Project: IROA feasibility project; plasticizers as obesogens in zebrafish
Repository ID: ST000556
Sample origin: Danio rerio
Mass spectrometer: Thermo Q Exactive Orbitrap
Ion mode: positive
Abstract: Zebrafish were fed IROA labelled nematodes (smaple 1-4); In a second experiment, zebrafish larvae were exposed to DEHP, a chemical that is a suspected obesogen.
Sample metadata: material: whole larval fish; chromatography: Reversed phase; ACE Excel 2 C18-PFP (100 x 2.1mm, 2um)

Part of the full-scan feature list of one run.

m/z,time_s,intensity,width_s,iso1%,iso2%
202.216,660,3.4e5,2,12,-
110.522,660,1.1e5,30,-,-
385.183,660,9.2e4,6,23,-
366.283,660,8.8e4,5,-,-
73.532,660,6.9e4,23,-,-
90.507,660,6.1e4,2,-,-
166.112,660,5.1e4,6,31,-
253.104,660,5.4e4,3,-,-
231.158,661,1.7e5,2,12,-
213.148,661,8.7e4,3,15,-
176.083,661,6.0e4,2,20,-
90.550,661,5.7e4,7,-,-
387.274,661,5.2e4,4,24,-
327.141,661,2.3e5,3,16,-
89.507,662,1.4e5,4,-,-
83.517,662,6.1e4,4,-,-
82.022,662,1.6e5,1,-,-
369.189,662,4.9e4,2,24,-
341.157,663,6.6e4,3,-,-
261.109,664,3.3e5,3,15,-
239.127,664,1.3e5,3,14,-
163.075,664,6.9e4,3,15,-
193.973,664,4.7e4,31,-,-
163.038,664,1.0e5,3,12,-
222.119,664,7.5e4,4,-,-
195.065,664,5.3e4,2,-,-
348.275,665,5.2e4,3,26,-
327.141,665,4.0e5,3,17,-
353.228,665,3.0e5,2,18,-
313.236,665,3.0e5,2,19,-
295.227,665,2.3e5,2,22,-
226.127,665,1.5e5,2,33,-
286.958,665,5.4e4,2,-,-
343.114,665,4.7e4,4,-,-
205.614,666,3.1e5,2,23,-
385.183,666,1.4e5,3,20,-
322.186,666,7.3e4,3,-,-
284.961,666,5.9e4,2,-,-
405.284,666,1.8e5,4,25,-
90.504,666,5.6e4,19,-,-
